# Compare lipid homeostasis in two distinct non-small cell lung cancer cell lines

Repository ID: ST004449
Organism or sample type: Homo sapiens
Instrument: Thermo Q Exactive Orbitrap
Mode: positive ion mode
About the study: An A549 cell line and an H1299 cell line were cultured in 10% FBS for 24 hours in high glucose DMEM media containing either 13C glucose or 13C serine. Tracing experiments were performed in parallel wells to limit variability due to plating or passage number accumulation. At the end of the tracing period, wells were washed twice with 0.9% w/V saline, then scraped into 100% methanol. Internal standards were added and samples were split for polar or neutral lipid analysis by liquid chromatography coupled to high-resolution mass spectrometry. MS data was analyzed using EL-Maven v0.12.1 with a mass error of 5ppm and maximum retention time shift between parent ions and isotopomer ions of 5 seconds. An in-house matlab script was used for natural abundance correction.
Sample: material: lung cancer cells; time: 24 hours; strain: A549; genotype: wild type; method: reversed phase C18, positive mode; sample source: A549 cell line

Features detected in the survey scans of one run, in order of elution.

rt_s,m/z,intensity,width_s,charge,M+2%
65,924.7125,2.0e6,4,-,-
65,518.8037,2.0e6,5,-,-
65,844.7064,2.0e6,4,-,-
65,634.7209,1.9e6,4,-,-
65,576.7621,1.9e6,4,-,-
65,704.7445,1.9e6,5,-,-
65,716.7247,1.8e6,4,-,-
65,838.7139,1.7e6,4,-,-
65,786.7480,1.6e6,4,-,-
65,756.7117,1.5e6,5,-,-
65,902.6661,1.5e6,4,-,-
65,958.6276,1.5e6,4,-,-
65,636.7182,1.5e6,5,-,-
65,516.8065,1.5e6,5,-,-
65,494.7591,1.5e6,5,-,-
65,438.7973,1.4e6,5,-,-
65,564.7825,1.4e6,3,-,-
65,646.7858,1.4e6,4,-,-
65,660.7629,1.4e6,5,-,-
65,774.6828,1.4e6,4,-,-
65,834.6394,1.3e6,3,-,-
65,692.6793,1.3e6,3,-,-
65,800.7253,1.3e6,4,-,-
65,578.7595,1.3e6,4,-,-
65,574.7654,1.3e6,3,-,-
65,246.0946,1.2e6,5,-,-
65,694.6771,1.2e6,4,-,-
65,980.6722,1.2e6,3,-,-
65,602.8041,1.2e6,6,-,-
65,728.7890,1.2e6,5,-,-
65,462.8420,1.1e6,6,-,-
65,309.9470,1.1e6,7,-,-
65,520.8009,1.1e6,5,-,-
65,960.6240,1.1e6,3,-,-
65,832.6415,1.1e6,4,-,-
65,378.8418,1.1e6,6,-,-
65,880.6184,1.0e6,3,-,-
65,1040.6308,1.0e6,3,-,-
65,376.8449,1.0e6,4,-,-
65,750.6383,9.8e5,3,-,-
65,496.7561,9.3e5,5,-,-
65,632.7240,9.1e5,3,-,-
65,796.7298,8.6e5,3,-,-
65,364.8649,8.6e5,4,-,-
65,920.7170,8.5e5,3,-,-
66,804.8005,3.4e6,5,-,-
66,458.8478,3.2e6,6,-,-
66,866.7540,3.0e6,5,-,-
66,371.0199,2.5e6,8,-,-
66,740.7683,2.2e6,5,-,-
66,600.8067,2.1e6,6,-,-
66,682.8099,2.1e6,5,-,-
66,207.0142,2.0e6,3,-,-
66,526.1010,1.9e6,3,-,-
66,540.8508,1.9e6,6,-,-
66,542.8482,1.9e6,6,-,-
66,862.7581,1.9e6,5,-,-
66,946.7598,1.9e6,4,-,-
66,922.7142,1.9e6,5,-,-
66,470.9119,1.8e6,6,-,-
66,349.9655,1.7e6,5,-,-
66,798.7277,1.7e6,4,-,-
66,598.8097,1.7e6,6,-,-
66,718.7220,1.6e6,4,-,-
66,880.7301,1.5e6,4,-,-
66,982.6712,1.4e6,3,-,-
66,776.6799,1.4e6,3,-,-
66,738.7711,1.4e6,4,-,-
66,858.6836,1.3e6,3,-,-
66,824.7701,1.3e6,4,-,-
66,868.7520,1.3e6,3,-,-
66,856.6862,1.3e6,3,-,-
66,810.7927,1.3e6,4,-,-
66,656.7680,1.2e6,3,-,-
66,1006.7156,1.2e6,3,-,-
66,1004.7179,1.1e6,3,-,-
66,926.7104,1.1e6,3,-,-
66,453.0232,1.1e6,6,-,-
66,972.8025,1.0e6,4,-,-
66,1028.7636,1.0e6,4,-,-
66,261.1305,9.6e5,4,-,-
66,820.7744,9.3e5,5,-,-
66,388.9089,8.8e5,6,-,-
66,916.6420,8.2e5,3,-,-
67,460.8448,3.3e6,6,-,-
67,888.8006,3.2e6,6,-,-
67,617.0293,2.8e6,3,-,-
67,497.9974,2.8e6,7,-,-
67,890.7985,2.5e6,5,-,-
67,535.0261,2.3e6,4,-,-
67,610.8742,2.3e6,6,-,-
67,683.0583,2.2e6,7,-,-
67,437.0489,2.2e6,7,-,-
67,544.0342,2.2e6,6,-,-
67,662.0041,2.1e6,5,-,-
67,764.8133,2.1e6,6,-,-
67,298.0245,2.0e6,8,-,-
67,886.8025,2.0e6,5,-,-
67,765.0615,1.9e6,5,-,-
67,822.7723,1.7e6,5,-,-
67,513.9717,1.6e6,4,-,-
67,744.0071,1.5e6,4,-,-
67,402.8863,1.4e6,6,-,-
67,742.7664,1.4e6,6,-,-
67,680.8124,1.4e6,5,-,-
67,541.0340,1.4e6,7,-,-
67,710.9596,1.4e6,8,-,-
67,948.7573,1.3e6,5,-,-
67,295.0249,1.3e6,8,-,-
67,904.7753,1.3e6,5,-,-
67,882.7288,1.3e6,5,-,-
67,415.9946,1.2e6,7,-,-
67,560.0072,1.2e6,4,-,-
67,766.8107,1.1e6,4,-,-
67,213.0221,1.1e6,7,-,-
67,684.8080,1.0e6,5,-,-
67,490.0620,9.6e5,7,-,-
67,459.0308,9.5e5,6,-,-
67,374.0552,9.4e5,7,-,-
67,968.8069,8.6e5,3,-,-
67,251.9885,8.6e5,7,-,-
67,588.8271,7.1e5,4,-,-
68,858.9923,3.3e6,7,-,-
68,326.0559,2.9e6,8,-,-
68,912.8455,2.9e6,6,-,-
68,276.9015,2.9e6,7,-,-
68,774.8810,2.6e6,6,-,-
68,692.8774,2.6e6,6,-,-
68,910.8471,2.4e6,5,-,-
68,624.8514,2.3e6,6,-,-
68,400.8892,2.2e6,7,-,-
68,856.8848,2.2e6,5,-,-
68,622.8538,2.1e6,6,-,-
68,846.8158,2.1e6,4,-,-
68,706.8548,2.0e6,7,-,-
68,914.8435,1.9e6,4,-,-
68,328.9536,1.6e6,7,-,-
68,628.9580,1.6e6,8,-,-
68,844.8185,1.6e6,5,-,-
68,970.8042,1.6e6,4,-,-
68,572.0652,1.5e6,7,-,-
68,994.8497,1.5e6,4,-,-
68,762.8152,1.5e6,6,-,-
68,278.8989,1.3e6,7,-,-
68,847.0649,1.2e6,3,-,-
68,531.9114,1.2e6,6,-,-
68,848.8147,1.1e6,4,-,-
68,462.0314,1.1e6,6,-,-
68,992.8513,1.0e6,3,-,-
68,626.0370,9.4e5,7,-,-
68,654.0685,8.8e5,7,-,-
68,790.8571,7.7e5,4,-,-
68,708.0393,7.2e5,6,-,-
68,544.8452,7.0e5,5,-,-
68,902.7769,6.8e5,3,-,-
68,708.8529,6.4e5,5,-,-
69,936.8911,2.8e6,4,-,-
69,958.9366,2.8e6,4,-,-
69,566.8924,2.7e6,5,-,-
69,788.8575,2.7e6,5,-,-
69,934.8926,2.6e6,4,-,-
69,868.8625,2.4e6,4,-,-
69,786.8599,2.4e6,6,-,-
69,426.9306,2.4e6,7,-,-
69,704.8570,2.3e6,6,-,-
69,730.8990,2.2e6,6,-,-
69,960.9348,1.8e6,3,-,-
69,870.8607,1.8e6,5,-,-
69,555.9565,1.7e6,6,-,-
69,798.9264,1.6e6,3,-,-
69,928.8199,1.4e6,3,-,-
69,552.9155,1.4e6,7,-,-
69,716.9225,1.3e6,6,-,-
69,894.9061,1.3e6,3,-,-
69,1018.8934,1.2e6,3,-,-
69,342.9306,1.2e6,7,-,-
69,634.9185,1.2e6,7,-,-
69,1089.0306,1.1e6,5,-,-
69,880.9311,1.1e6,3,-,-
69,473.9533,1.1e6,5,-,-
69,476.9469,1.1e6,5,-,-
69,640.9536,9.6e5,5,-,-
69,918.9501,9.5e5,5,-,-
69,1016.8953,9.5e5,3,-,-
69,331.0019,8.6e5,7,-,-
69,938.8889,8.3e5,3,-,-
69,780.9147,7.5e5,3,-,-
69,950.8658,7.4e5,3,-,-
69,480.0325,6.1e5,6,-,-
69,210.0500,5.7e5,5,-,-
69,834.9480,3.4e6,6,-,-
69,300.9459,2.8e6,10,-,-
69,586.0807,2.7e6,9,-,-
69,982.9817,2.6e6,5,1,30
69,648.8958,2.3e6,6,-,-
69,812.9020,2.3e6,5,-,-
69,892.9071,1.9e6,3,-,-
69,916.9513,1.9e6,5,-,-
69,299.0085,1.9e6,8,-,-
69,302.0187,1.8e6,8,-,-
